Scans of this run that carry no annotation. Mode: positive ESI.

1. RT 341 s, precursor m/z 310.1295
strong (over 20%):
142.9394	162.9152	189.1227	197.0197	239.0168	244.1706	247.0356	254.1951	273.9585	277.1286	291.2479	293.0860	293.2123	294.2152
weak (up to 20%):
200.1094	211.1341	294.9094

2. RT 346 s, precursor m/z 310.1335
strong (over 20%):
119.0815	193.1241	211.0612	235.0946	238.8654	256.1094	257.1303	257.1622	276.2004	276.8628	291.1938	292.2097	293.2032	293.2523	310.1321
weak (up to 20%):
171.1190	291.1519	307.9741

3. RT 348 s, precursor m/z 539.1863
strong (over 20%):
309.2903	539.1923
weak (up to 20%):
83.0462	107.0847	121.0193	133.1065	150.9769	262.1141	267.1582	269.0919	272.8980	282.1204	297.2034	298.1157	311.1845	348.2309	353.2622	382.1921	405.4995	421.2165	441.1011	473.2054	483.6814	507.3701	527.4456	536.3864	536.9970	537.3424

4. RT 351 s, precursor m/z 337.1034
strong (over 20%):
337.1047
weak (up to 20%):
117.0886	125.0839	157.0190	164.0253	205.1951	222.0683	250.2070	275.1396	279.1478	295.2274	296.9065	297.2051	299.9994	308.1041	317.3483	320.2284	335.1959

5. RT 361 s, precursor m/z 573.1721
strong (over 20%):
573.1739
weak (up to 20%):
125.0928	130.0478	147.0775	171.0803	215.0732	233.0781	234.8570	235.1104	245.2109	263.1565	276.2573	277.2114	320.2000	335.2032	337.1091	342.0855	345.2124	354.9297	382.0921	392.7406	403.0168	435.3396	437.2156	461.2431	538.3360	571.2993	571.3897

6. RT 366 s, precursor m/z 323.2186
strong (over 20%):
323.2204
weak (up to 20%):
109.1013	153.0959	163.0727	179.1304	193.1920	223.0487	233.0628	282.9001	321.1913	321.2412

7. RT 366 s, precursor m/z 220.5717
strong (over 20%):
91.0503	105.0316	106.0336	112.9940	160.9860	161.0926	171.0360	173.9996	179.0029	193.1920	197.0073	197.0783	200.9524	215.0182
weak (up to 20%):
141.1299	158.0062	163.0549	179.1971	180.7814	189.0541	190.9702	198.1561	209.8569

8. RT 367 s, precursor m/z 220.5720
strong (over 20%):
105.0187	105.0344	133.9670	149.0133	156.0371	160.9873	161.9910	163.0700	173.0445	178.9985	197.0103	201.0087	203.0581	208.1207	209.0640	215.0208	216.0231
weak (up to 20%):
121.1002	131.9898	217.0047

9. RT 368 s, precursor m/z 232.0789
strong (over 20%):
98.9921	105.0349	106.0382	179.0024	187.9848	188.9992	196.9765	197.0092	197.0362	209.0612	215.0226	218.0740	221.0159	227.0728
weak (up to 20%):
135.8383	160.9888	163.0862	179.0424	195.0759	195.1733	200.1879	210.1107	215.1255	216.0173	217.0224	218.0357	219.0228

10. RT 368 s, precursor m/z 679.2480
strong (over 20%):
337.1035	365.1368	366.1400
weak (up to 20%):
150.1288	213.0450	225.0875	239.1519	243.0947	245.2793	270.9208	297.2391	335.2137	364.9984	365.0502	365.0851	366.2130	367.2351	368.2204	378.2076	383.3098	426.2212	508.0829	535.1243	536.2120	599.3666	653.2952	657.7771	676.3943

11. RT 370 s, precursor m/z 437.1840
strong (over 20%):
119.0882	205.0439	223.9866	225.1540	241.1304	243.1630	255.9634	258.1153	265.1017	269.9811	279.1864	284.1342	291.1866	293.2086	305.1767	305.2096	348.1156	349.1736	359.0913	367.1103	375.2547	381.1610	401.1725	412.1634	419.2558	435.1568	435.2161	437.1845

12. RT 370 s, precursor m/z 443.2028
strong (over 20%):
142.9362	313.0926	421.7479	427.1060	443.2050
weak (up to 20%):
101.0576	111.0759	182.0851	197.0112	212.0059	277.0257	287.1533	293.2427	327.1973	329.0660	354.1197	363.2582	365.1433	367.8654	370.7165	383.1465	385.1605	424.1889	425.1040	425.2970	436.7327	441.1846	441.2682

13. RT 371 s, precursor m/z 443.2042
strong (over 20%):
443.2054
weak (up to 20%):
142.9315	157.1065	181.1917	193.0844	194.1596	251.0712	273.1385	309.1716	315.1707	319.1109	323.2581	329.9991	331.1324	334.8646	353.1615	359.2617	363.2451	379.2588	396.2139	400.2516	420.1509	421.2497	423.3573	424.3536	437.1912	441.1892	441.3191

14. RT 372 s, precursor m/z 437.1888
strong (over 20%):
144.0790	165.0576	171.0884	181.1595	195.1153	225.1474	233.0753	239.1187	243.1674	254.9420	279.1516	287.2043	341.2680	357.2392	370.2111	375.2450	386.2014	387.1608	400.1161	401.1700	401.3759	409.1131	416.9648	417.7704	419.1788	420.1550	435.2766	437.1870

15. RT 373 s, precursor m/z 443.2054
strong (over 20%):
443.2076
weak (up to 20%):
89.0603	133.0839	183.0970	195.1262	205.1380	207.9974	257.2522	259.1594	266.1175	293.1575	307.0947	319.2669	323.2504	340.2683	355.1660	363.2544	363.3061	364.3142	364.3484	365.1433	375.2664	384.2114	387.3249	395.9914	399.3073	406.1653	414.0860

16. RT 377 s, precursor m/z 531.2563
strong (over 20%):
531.2576
weak (up to 20%):
124.0438	145.1086	177.1094	189.1721	231.1244	237.1057	241.0842	245.1394	256.1261	265.1700	267.1616	291.1562	328.2107	337.2484	373.1595	400.8532	411.3088	412.3174	427.2902	447.2879	451.2414	451.2960	473.3443	511.0058	520.5259	528.3132	529.3439

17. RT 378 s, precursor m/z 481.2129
strong (over 20%):
85.0986	133.0859	183.1025	199.0937	233.0630	245.1363	264.0977	269.1836	287.1892	293.1714	323.2185	328.1493	331.2175	357.0605	369.8508	376.2975	380.7027	401.2636	419.2699	443.2076	450.0002	451.2388	461.3375	462.2790	466.3542	473.2534	479.3503	481.2148

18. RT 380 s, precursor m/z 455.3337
strong (over 20%):
287.1942	455.3349
weak (up to 20%):
117.0931	137.1275	156.0724	184.1064	255.0788	273.0399	293.1170	299.2415	299.2725	361.2196	375.2477	387.2471	390.8018	409.3226	411.1942	416.1316	419.3267	429.2825	435.2447	437.1579	438.1911	439.1588	439.5053	452.7845	453.2000	453.3232

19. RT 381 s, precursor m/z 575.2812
strong (over 20%):
575.2861
weak (up to 20%):
177.1083	183.1270	194.0821	200.1492	233.1546	239.0899	265.1120	301.1360	319.2237	337.1757	393.9066	414.0992	414.8614	415.5106	430.3356	433.1826	455.3279	495.3206	495.3897	496.4006	497.4216	521.2175	525.4407	538.8086	572.2910	573.2583	573.3344

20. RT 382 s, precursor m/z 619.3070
strong (over 20%):
619.3098
weak (up to 20%):
133.0883	143.1148	156.9892	177.1134	221.0755	237.0720	239.8798	244.1365	251.2005	272.0370	309.1365	319.2388	327.1887	337.1144	359.2351	363.2565	366.2367	392.3543	411.3072	427.3040	457.3256	467.3196	499.3605	510.2094	525.7780	582.2762	617.3785

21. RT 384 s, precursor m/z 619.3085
strong (over 20%):
619.3112
weak (up to 20%):
183.0997	193.0454	211.0559	230.8245	239.0872	243.1198	246.9541	265.0952	291.1171	294.1369	319.2207	333.2008	337.1018	373.1630	379.2428	390.2699	431.2788	455.3469	459.2436	469.2541	499.3589	500.3612	515.3611	535.1202	539.4462	540.3377	612.0021

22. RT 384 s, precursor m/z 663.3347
strong (over 20%):
663.3363
weak (up to 20%):
85.1004	95.0865	123.0388	163.1084	199.0964	213.1150	239.0814	243.9962	283.1113	313.0843	331.1682	332.8556	346.2269	351.2101	411.2986	422.1037	435.2648	455.3299	493.2908	513.1594	520.2711	542.7484	543.3851	544.3888	546.4197	578.2555	632.3928

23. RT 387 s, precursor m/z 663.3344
strong (over 20%):
663.3365
weak (up to 20%):
103.0737	184.0741	207.1255	239.0979	264.1432	283.1132	287.1470	291.1565	295.0295	317.2105	321.2419	337.1083	350.2411	361.0759	385.2042	433.2570	435.1451	452.2381	480.2501	482.8416	507.8284	543.3860	544.3967	583.3795	632.1536	635.2668	646.1144

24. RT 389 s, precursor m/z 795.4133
strong (over 20%):
167.1132	359.6882	572.2760	615.6588	675.4747	795.4163
weak (up to 20%):
221.1555	227.1333	239.0943	259.1212	265.0793	293.8401	379.1617	402.2580	444.1348	510.3218	520.8033	533.9099	565.8058	641.3997	694.4518	695.5049	696.4481	716.5019	759.3716	772.7323	792.5039	793.5377

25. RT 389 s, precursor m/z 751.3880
strong (over 20%):
631.4318	751.3903
weak (up to 20%):
89.0492	133.0722	155.1085	239.1648	258.2436	354.1801	386.2365	393.1950	397.2570	427.8270	467.2981	512.8893	533.3303	587.3956	604.2679	631.3743	631.5275	649.4545	650.4507	672.1005	680.0384	688.8955	689.3294	696.0383	711.8787	749.5366

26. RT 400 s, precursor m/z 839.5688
strong (over 20%):
242.2540	259.0887	296.9749	349.9682	352.1211	365.1314	366.9566	405.9924	424.1229	453.2158	495.1530	514.2104	670.4223	725.4106	775.5234	836.6325	839.5711
weak (up to 20%):
165.9924	368.7824	501.2293	567.3643	731.0103	735.6536	823.0823	830.0673	836.4310	837.0243	837.4680

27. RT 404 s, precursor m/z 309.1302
strong (over 20%):
111.1156	230.8757	309.1287
weak (up to 20%):
177.1686	254.8618

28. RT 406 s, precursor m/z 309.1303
strong (over 20%):
309.1290
weak (up to 20%):
95.0825	103.9040	121.0563	161.0949	179.1515	229.1118	254.1438	258.8481	291.1623

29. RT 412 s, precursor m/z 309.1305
strong (over 20%):
309.1287
weak (up to 20%):
109.0973	171.0128	191.1494	219.1108	253.0947	259.1853	271.8465	289.2598	307.2102

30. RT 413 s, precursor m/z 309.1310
strong (over 20%):
309.1284
weak (up to 20%):
161.0192	189.0102	210.1511	223.0932	249.1620	291.1931	307.1886

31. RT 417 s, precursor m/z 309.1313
strong (over 20%):
309.1301
weak (up to 20%):
109.1033	180.2007	207.1078	249.0740	268.9152	272.0003	274.8851	285.1755	290.9926	293.2078	303.1843	307.2410

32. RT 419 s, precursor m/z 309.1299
strong (over 20%):
309.1303
weak (up to 20%):
111.0442	117.0841	201.8480	218.8626	221.8840	223.1286	236.1615	240.0673	259.8615	291.1622	303.1918	304.1939	307.2232

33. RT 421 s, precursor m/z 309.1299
strong (over 20%):
309.1304
weak (up to 20%):
95.0845	162.8388	211.2120	246.9227	249.2344	258.8772	261.2184	273.0985	275.2022	307.1608	307.2202

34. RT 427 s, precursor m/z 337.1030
strong (over 20%):
337.1046
weak (up to 20%):
214.8922	234.8297	236.1101	241.8887	255.9413	262.1271	282.1272	285.1760	312.1725	320.2643	327.9076	329.2071	335.0976	335.2253	335.3638

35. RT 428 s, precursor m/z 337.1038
strong (over 20%):
337.1053
weak (up to 20%):
309.8719	332.8847

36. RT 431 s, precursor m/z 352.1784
strong (over 20%):
141.9853	149.0135	151.0968	168.0386	190.9951	199.0234	201.0259	217.0374	218.0301	225.0550	227.0620	235.0494	237.0381	243.0548	245.1580	293.1917	295.1967	299.1240	311.1318	311.2372	312.1619	313.1513	318.2289	328.1708	329.1627	331.1626	337.2189	349.3206

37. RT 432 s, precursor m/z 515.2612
strong (over 20%):
239.1541	294.2463	303.1500	435.3804	495.7121	515.2626
weak (up to 20%):
121.1311	187.0878	233.0751	269.1050	279.1646	285.2768	303.0703	329.1961	406.0129	478.2788	513.2318

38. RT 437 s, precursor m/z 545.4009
strong (over 20%):
545.4031
weak (up to 20%):
281.2444	284.8159	285.7476	362.8672	395.4761	401.2594	403.2325	407.1771	409.4466	421.3591	456.7160	498.7935	517.9839	526.4485	528.4059	528.7585	529.4594	539.0058	542.1404	543.3606	543.8992

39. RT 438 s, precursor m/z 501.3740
strong (over 20%):
501.3758
weak (up to 20%):
179.1089	233.0778	251.1841	312.8655	316.9684	322.8634	328.8489	368.8779	379.9213	409.0838	424.7833	492.1794

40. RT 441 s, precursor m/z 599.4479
strong (over 20%):
599.4512
weak (up to 20%):
133.0863	193.1651	207.0027	269.2463	283.1725	300.1487	304.8246	322.9401	329.2984	338.0946	378.9843	447.6640	474.4944	518.3532	521.3318	523.4266	537.3402	548.8730	552.7054	571.7106	571.8487	582.8014	597.3069

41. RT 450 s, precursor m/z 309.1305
strong (over 20%):
309.1326
weak (up to 20%):
91.9857	137.0573	151.0918	163.9079	181.0841	201.0201	203.0184	218.8688	227.1629	245.0673	252.8725	265.1501	272.9044	289.1408	298.8827

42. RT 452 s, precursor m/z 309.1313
strong (over 20%):
309.1314
weak (up to 20%):
90.9741	111.0882	186.8776	218.8654	248.9416	251.0859	257.1908	264.8611	272.8841	276.8759	291.2673

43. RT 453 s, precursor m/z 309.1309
strong (over 20%):
218.8715	237.8754	249.8916	309.1344
weak (up to 20%):
205.1177

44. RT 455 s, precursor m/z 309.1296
strong (over 20%):
113.1002	245.9541	309.1311
weak (up to 20%):
99.0816	218.8474	231.8669	239.2019	264.8655	286.8569	307.2279

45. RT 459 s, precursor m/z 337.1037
strong (over 20%):
337.1050
weak (up to 20%):
134.9993	162.9073	174.9833	190.9040	210.0846	306.2504	313.1897	313.3730	333.2150

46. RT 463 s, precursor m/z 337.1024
strong (over 20%):
208.9258	308.1526	337.1053
weak (up to 20%):
128.0432	225.2189	310.7870	335.1844

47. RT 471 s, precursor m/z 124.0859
strong (over 20%):
83.0571	124.0867

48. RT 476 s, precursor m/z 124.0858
strong (over 20%):
93.9579	105.9318	124.0863

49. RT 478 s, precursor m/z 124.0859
strong (over 20%):
124.0862
weak (up to 20%):
83.0572

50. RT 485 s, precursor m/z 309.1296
strong (over 20%):
155.1082	309.1325
weak (up to 20%):
162.9099	175.0229	184.8905	216.2311	218.8393	254.8715	307.1678

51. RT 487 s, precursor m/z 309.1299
strong (over 20%):
309.1322
weak (up to 20%):
184.8555	208.9118	247.1701	269.3010	276.8766	286.0273	307.1436

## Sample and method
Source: Homo sapiens
Mass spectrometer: maXis
Study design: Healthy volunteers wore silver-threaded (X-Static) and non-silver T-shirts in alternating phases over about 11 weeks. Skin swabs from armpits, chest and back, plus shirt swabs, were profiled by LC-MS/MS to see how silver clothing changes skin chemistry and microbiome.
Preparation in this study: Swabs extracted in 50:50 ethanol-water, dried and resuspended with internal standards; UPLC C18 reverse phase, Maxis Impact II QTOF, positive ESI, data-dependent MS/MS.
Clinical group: healthy
Time: Week 5
Material: skin swab, upper back
Method: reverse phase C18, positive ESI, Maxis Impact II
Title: Lululemon clothes study
